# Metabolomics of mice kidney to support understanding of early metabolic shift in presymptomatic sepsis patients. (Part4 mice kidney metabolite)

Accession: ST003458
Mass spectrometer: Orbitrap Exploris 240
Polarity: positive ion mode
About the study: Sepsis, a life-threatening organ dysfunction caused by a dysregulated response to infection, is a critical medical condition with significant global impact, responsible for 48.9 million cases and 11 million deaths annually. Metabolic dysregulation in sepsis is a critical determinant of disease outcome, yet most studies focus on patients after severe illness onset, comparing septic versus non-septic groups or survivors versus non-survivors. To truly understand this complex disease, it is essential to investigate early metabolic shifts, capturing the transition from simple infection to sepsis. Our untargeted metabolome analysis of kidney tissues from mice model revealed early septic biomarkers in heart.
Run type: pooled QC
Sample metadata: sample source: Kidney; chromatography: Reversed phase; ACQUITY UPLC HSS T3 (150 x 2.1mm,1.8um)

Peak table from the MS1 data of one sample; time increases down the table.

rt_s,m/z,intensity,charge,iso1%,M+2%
512,354.285,2.0e6,1,18,-
512,221.117,1.2e6,1,13,-
512,238.144,6.5e5,-,-,-
512,320.243,4.0e5,-,-,-
512,315.136,3.6e5,-,-,-
513,230.211,3.6e5,-,-,-
517,297.204,5.9e5,-,-,-
517,353.266,3.3e5,-,-,-
517,698.265,2.5e5,-,-,-
517,235.169,1.2e6,1,16,-
517,256.300,8.8e5,1,16,-
518,682.291,5.8e5,-,-,-
519,314.850,2.9e5,-,-,-
520,267.157,8.0e5,-,-,-
520,189.112,6.3e5,-,-,-
520,129.055,6.2e5,-,-,-
520,87.044,6.0e5,-,-,-
520,101.060,2.9e5,-,-,-
520,316.321,2.4e5,-,-,-
522,332.280,5.0e5,-,-,-
522,297.243,4.7e5,-,-,-
522,337.235,4.5e5,-,-,-
522,279.232,4.0e5,-,-,-
522,315.253,3.4e5,-,-,-
522,315.264,8.2e5,1,18,-
522,382.295,4.5e5,-,-,-
524,189.073,1.3e6,-,-,-
524,288.253,4.3e5,-,-,-
524,186.185,2.5e5,-,-,-
525,219.174,4.4e5,1,17,-
526,212.201,5.1e5,-,-,-
526,98.984,3.4e5,-,-,-
526,279.204,3.1e5,-,-,-
526,177.127,2.9e5,-,-,-
526,211.109,2.9e5,-,-,-
526,163.075,2.9e5,-,-,-
527,660.309,3.3e5,-,-,-
528,451.276,1.0e6,-,-,-
528,91.738,1.7e6,-,-,-
528,863.587,1.7e6,1,55,37
528,846.613,7.5e5,-,-,-
528,792.590,7.5e5,-,-,-
528,581.232,6.8e5,-,-,-
528,613.169,5.4e5,-,-,-
528,503.290,4.6e5,-,-,-
528,107.586,2.4e5,-,-,-
529,540.269,2.0e6,1,33,-
529,376.293,1.7e6,-,-,-
529,93.628,1.5e6,-,-,-
529,93.853,1.2e6,-,-,-
529,94.180,1.1e6,-,-,-
529,413.320,1.0e6,-,-,-
529,657.428,1.0e6,2,58,-
529,213.148,9.9e5,-,-,-
529,868.656,9.8e5,1,60,-
529,513.244,9.2e5,-,-,-
529,91.849,9.2e5,-,-,-
529,824.626,8.9e5,-,-,-
529,412.336,8.1e5,1,41,-
529,878.545,7.2e5,-,-,-
529,107.588,6.3e5,-,-,-
529,499.265,5.7e5,-,-,-
529,457.357,5.7e5,-,-,-
529,427.328,5.5e5,-,-,-
529,394.303,5.1e5,-,-,-
529,474.354,5.1e5,-,-,-
529,839.641,5.0e5,-,-,-
529,509.389,5.0e5,-,-,-
529,840.644,4.5e5,-,-,-
529,901.533,4.4e5,-,-,-
529,807.624,4.2e5,-,-,-
529,426.322,4.1e5,-,-,-
529,210.668,3.8e5,-,-,-
529,91.961,2.6e5,-,-,-
529,681.996,2.4e5,-,-,-
530,315.301,1.6e6,-,-,-
530,444.362,1.5e6,1,29,-
530,203.086,1.2e6,-,-,-
530,646.437,7.9e5,-,-,-
530,316.321,5.9e5,-,-,-
530,267.172,5.2e5,-,-,-
530,497.272,4.3e5,-,-,-
530,336.931,3.1e5,-,-,-
530,783.552,2.0e6,-,-,-
530,778.597,1.1e6,-,-,-
530,782.570,2.5e5,-,-,-
531,257.211,1.2e6,1,22,-
531,366.285,8.4e5,-,-,-
531,349.259,6.8e5,-,-,-
531,248.258,4.5e5,-,-,-
531,310.201,3.3e5,-,-,-
532,310.311,1.4e6,1,25,-
532,335.126,1.0e6,1,21,-
532,387.215,5.5e5,-,-,-
532,239.070,3.7e5,-,-,-
532,380.301,2.7e5,-,-,-
532,265.216,5.2e5,-,-,-
532,195.102,5.2e5,-,-,-
533,163.039,1.6e6,-,-,-
533,223.097,3.7e5,-,-,-
533,332.293,3.3e5,-,-,-
534,266.209,1.2e6,-,-,-
534,269.248,5.2e5,1,19,-
534,309.119,2.7e5,-,-,-
536,361.222,1.8e6,1,22,-
536,383.204,8.0e5,1,25,-
536,217.143,2.8e5,-,-,-
536,378.249,2.7e5,-,-,-
536,143.070,2.4e5,-,-,-
536,223.064,2.1e6,-,-,-
536,167.055,1.2e6,-,-,-
536,371.101,1.1e6,1,27,-
536,298.082,9.0e5,-,-,-
536,129.055,6.6e5,-,-,-
536,299.062,6.2e5,-,-,-
536,299.079,5.7e5,-,-,-
536,149.045,5.0e5,-,-,-
536,411.094,4.2e5,-,-,-
536,203.128,3.7e5,-,-,-
536,281.173,3.5e5,-,-,-
536,163.061,2.9e5,-,-,-
537,222.183,1.4e6,-,-,-
537,181.071,3.8e5,-,-,-
539,233.211,5.0e5,-,-,-
539,181.049,4.4e5,-,-,-
539,317.115,4.0e5,-,-,-
539,359.291,3.0e5,-,-,-
540,381.298,3.6e5,-,-,-
540,332.331,3.5e5,-,-,-
540,281.173,3.3e5,-,-,-
541,277.237,2.5e5,-,-,-
541,399.236,6.3e5,1,22,-
541,359.243,3.1e5,-,-,-
543,271.227,1.4e6,1,16,-
543,285.242,7.6e5,-,-,-
543,292.285,7.0e5,-,-,-
543,275.258,6.8e5,-,-,-
543,355.215,3.9e5,-,-,-
543,183.174,2.7e5,-,-,-
543,415.248,2.6e5,-,-,-
543,659.482,2.4e5,-,-,-
544,191.086,1.9e6,1,17,-
544,233.190,1.9e6,1,18,-
544,275.222,7.2e5,-,-,-
545,392.281,6.1e5,-,-,-
545,357.245,4.1e5,-,-,-
545,316.285,3.0e5,-,-,-
545,719.492,7.4e5,1,41,-
545,397.237,5.9e5,-,-,-
545,485.812,4.5e5,-,-,-
545,375.255,3.3e5,-,-,-
545,406.297,3.1e5,-,-,-
545,503.822,2.7e5,-,-,-
547,321.167,7.5e5,-,-,-
547,297.083,8.1e5,-,-,-
547,299.062,3.4e5,-,-,-
548,200.201,1.2e6,-,-,-
549,421.323,8.1e5,1,27,-
549,363.320,7.5e5,1,30,-
549,163.112,2.6e5,-,-,-
549,749.030,2.6e5,-,-,-
550,709.486,8.6e5,-,-,-
550,423.242,5.7e5,-,-,-
550,788.980,4.5e5,-,-,-
551,443.205,2.0e6,1,20,-
551,336.311,1.9e6,1,20,-
551,421.223,1.1e6,-,-,-
551,416.268,9.4e5,-,-,-
551,319.284,8.1e5,-,-,-
551,247.227,7.7e5,-,-,-
551,467.205,3.4e5,-,-,-
551,459.179,7.3e5,-,-,-
551,675.748,3.9e5,-,-,-
551,87.084,2.5e5,-,-,-
551,698.264,2.5e5,-,-,-
552,326.378,4.2e5,-,-,-
552,255.232,3.8e5,-,-,-
552,749.243,3.2e5,-,-,-
552,484.385,2.4e5,-,-,-
553,291.253,1.1e6,-,-,-
553,746.352,8.1e5,-,-,-
553,308.280,5.5e5,-,-,-
553,396.332,3.5e5,-,-,-
553,788.372,3.3e5,-,-,-
553,709.285,1.7e6,1,28,-
553,273.185,1.3e6,-,-,-
553,886.229,5.1e5,-,-,-
553,789.147,5.0e5,-,-,-
553,352.306,4.7e5,-,-,-
553,335.279,4.4e5,-,-,-
553,786.925,3.1e5,-,-,-
553,440.359,2.7e5,-,-,-
554,709.335,1.5e6,1,29,-
554,788.205,1.0e6,-,-,-
554,833.981,4.6e5,-,-,-
554,749.191,4.4e5,-,-,-
554,837.504,4.0e5,-,-,-
554,711.931,3.7e5,-,-,-
554,710.635,3.7e5,-,-,-
554,749.347,3.7e5,-,-,-
554,789.425,2.9e5,-,-,-
554,835.744,2.9e5,-,-,-
555,834.393,1.4e6,-,-,-
555,886.354,9.6e5,-,-,-
555,675.702,7.8e5,-,-,-
555,746.246,5.9e5,-,-,-
555,749.612,5.7e5,-,-,-
555,791.201,5.5e5,-,-,-
555,750.504,4.0e5,-,-,-
555,790.922,3.8e5,-,-,-
555,712.181,3.6e5,-,-,-
555,887.666,3.5e5,-,-,-
555,790.755,2.6e5,3,123,-
555,834.334,2.1e6,-,-,-
555,746.510,1.7e6,-,-,-
555,746.774,1.6e6,-,-,-
555,709.235,1.5e6,1,34,-
555,834.452,1.1e6,1,43,-
555,787.760,1.1e6,3,167,-
555,709.436,1.1e6,1,48,-
555,709.535,1.0e6,1,61,-
555,834.039,1.0e6,-,-,-
555,886.416,9.9e5,-,-,-
555,675.557,7.9e5,-,-,-
555,675.605,7.3e5,-,-,-
555,747.878,6.1e5,-,-,-
555,747.614,6.0e5,-,-,-
555,747.667,5.8e5,-,-,-
555,709.034,5.4e5,-,-,-
555,945.576,4.8e5,-,-,-
555,835.686,4.7e5,-,-,-
555,887.915,4.0e5,-,-,-
555,306.264,3.7e5,-,-,-
555,415.210,3.6e5,-,-,-
556,834.275,1.9e6,1,30,-
556,746.563,1.9e6,1,38,-
556,834.216,1.7e6,1,18,-
556,709.185,1.4e6,1,35,-
556,834.511,1.4e6,-,-,-
556,886.480,1.2e6,-,-,-
556,394.280,1.2e6,1,25,-
556,709.135,1.1e6,2,43,-
556,465.249,1.1e6,-,-,-
556,834.099,1.1e6,-,-,-
556,789.314,8.4e5,-,-,-
556,835.627,8.3e5,-,-,-
556,788.317,8.2e5,-,-,-
556,835.569,7.9e5,-,-,-
556,886.541,7.8e5,1,35,-
556,945.241,7.3e5,-,-,-
556,945.441,7.0e5,-,-,-
556,712.032,6.9e5,-,-,-
556,945.375,6.6e5,-,-,-
556,886.166,6.5e5,2,67,-
556,709.084,6.4e5,2,121,-
556,789.093,6.3e5,-,-,-
556,834.626,5.6e5,-,-,-
556,746.880,5.5e5,-,-,-
556,887.852,5.0e5,-,-,-
556,749.453,4.9e5,-,-,-
556,95.085,4.6e5,-,-,-
556,675.510,4.5e5,-,-,-
556,323.200,3.9e5,-,-,-
556,837.446,3.9e5,-,-,-
556,318.245,3.7e5,-,-,-
556,886.043,3.6e5,-,-,-
556,834.687,3.5e5,-,-,-
556,784.091,3.2e5,-,-,-
556,503.205,3.2e5,-,-,-
556,789.483,3.2e5,-,-,-
556,790.810,3.0e5,-,-,-
557,787.871,1.7e6,-,-,-
557,787.816,1.6e6,3,85,-
557,292.248,1.3e6,-,-,-
557,487.231,1.2e6,-,-,-
557,886.291,1.1e6,-,-,-
557,746.827,9.1e5,1,52,35
557,746.300,8.4e5,-,-,-
557,363.311,7.8e5,-,-,-
557,749.507,6.5e5,-,-,-
557,710.485,6.1e5,-,-,-
557,747.930,5.9e5,-,-,-
557,749.560,5.8e5,-,-,-
557,789.371,5.4e5,-,-,-
557,886.104,5.4e5,2,97,-
557,746.932,5.3e5,-,-,-
557,788.427,5.3e5,-,-,-
557,945.177,4.7e5,3,98,-
557,790.590,4.6e5,2,70,-
557,109.101,4.4e5,-,-,-
557,837.326,4.2e5,-,-,-
557,385.292,4.2e5,-,-,-
557,301.218,3.6e5,-,-,-
557,790.865,3.5e5,-,-,-
557,747.982,2.9e5,-,-,-
557,372.347,2.9e5,-,-,-
557,637.469,2.7e5,-,-,-
557,745.823,2.7e5,-,-,-
557,790.198,2.6e5,-,-,-
557,746.458,1.7e6,1,24,-
557,709.386,1.4e6,1,33,-
557,834.157,1.2e6,1,39,-
557,788.260,8.4e5,1,57,-
557,747.773,8.2e5,1,38,-
557,749.295,6.5e5,-,-,-
557,675.462,6.4e5,-,-,-
557,945.307,5.1e5,-,-,-
557,946.844,4.1e5,-,-,-
557,887.725,3.4e5,-,-,-
557,310.238,3.4e5,-,-,-
557,791.034,3.2e5,-,-,-
557,787.091,2.9e5,-,-,-
558,746.668,1.7e6,-,-,-
558,268.227,1.2e6,-,-,-
558,191.179,9.7e5,-,-,-
558,834.568,6.6e5,-,-,-
558,787.705,6.1e5,-,-,-
558,835.509,5.6e5,-,-,-
558,835.393,5.4e5,-,-,-
558,675.654,4.8e5,-,-,-
558,790.978,4.4e5,-,-,-
558,750.717,4.2e5,-,-,-
558,675.795,3.6e5,-,-,-
558,233.190,3.3e5,-,-,-
558,710.584,3.1e5,-,-,-
559,746.405,1.5e6,-,-,-
559,749.402,4.7e5,-,-,-
559,746.984,4.1e5,-,-,-
559,783.929,3.1e5,-,-,-
559,748.666,2.4e5,-,-,-
559,373.306,5.8e5,-,-,-
559,789.427,4.4e5,-,-,-
559,749.038,3.0e5,-,-,-
559,708.382,2.8e5,-,-,-
561,429.319,6.3e5,-,-,-
561,531.258,5.6e5,-,-,-
561,711.481,2.9e5,-,-,-
562,387.274,5.4e5,-,-,-
564,675.558,2.5e5,-,-,-
565,548.347,1.7e6,1,30,-
566,422.311,1.8e6,1,25,-
566,405.285,6.8e5,1,25,-
566,271.190,4.1e5,-,-,-
566,293.173,3.0e5,-,-,-
566,288.217,2.6e5,-,-,-
566,341.305,9.0e5,1,22,-
566,376.342,8.0e5,1,27,-
566,397.272,5.2e5,-,-,-
566,344.226,3.4e5,-,-,-
566,719.445,3.0e5,2,112,-
567,697.433,3.8e5,2,98,-
568,371.327,1.1e6,1,26,-
568,393.310,2.8e5,-,-,-
568,675.419,6.4e5,2,73,-
569,592.373,1.4e6,1,34,-
569,653.406,8.9e5,2,71,-
569,615.456,2.4e5,-,-,-
570,834.098,2.6e5,-,-,-
570,631.393,1.1e6,2,67,-
571,609.380,1.5e6,2,72,-
572,587.367,1.7e6,2,60,-
572,556.442,1.5e6,1,31,-
572,258.243,9.6e5,1,17,-
572,565.354,2.1e6,2,66,-
572,636.399,1.2e6,1,30,-
572,616.462,2.8e5,-,-,-
573,425.215,1.1e6,1,24,-
573,107.070,9.4e5,-,-,-
573,329.160,7.9e5,-,-,-
573,269.209,2.9e5,-,-,-
574,543.340,2.1e6,2,66,-
574,521.327,2.1e6,2,67,-
574,680.426,9.1e5,1,35,-
574,600.468,6.3e5,1,34,-
574,484.385,2.4e5,-,-,-
575,499.314,1.9e6,2,56,-
575,291.253,9.9e5,1,15,-
575,494.325,4.3e5,-,-,-
575,440.358,3.2e5,-,-,-
575,335.279,2.6e5,-,-,-
575,396.332,2.5e5,-,-,-
576,284.331,5.9e5,1,22,-
576,308.280,4.0e5,-,-,-
576,477.301,1.6e6,2,62,-
576,455.288,9.4e5,2,58,-
576,936.568,4.9e5,1,51,-
576,724.452,4.8e5,1,38,-
577,892.543,7.4e5,1,48,21
577,330.337,6.2e5,-,-,-
578,325.199,2.1e6,1,18,-
578,285.206,1.4e6,1,16,-
578,433.275,4.0e5,2,52,-
578,341.173,2.6e5,-,-,-
578,848.516,9.7e5,1,58,19
580,804.490,1.3e6,1,50,20
580,422.311,1.1e6,1,26,-
580,405.285,8.4e5,1,20,-
580,375.290,3.7e5,2,52,-
580,760.464,1.3e6,1,54,13
581,217.143,1.5e6,1,10,-
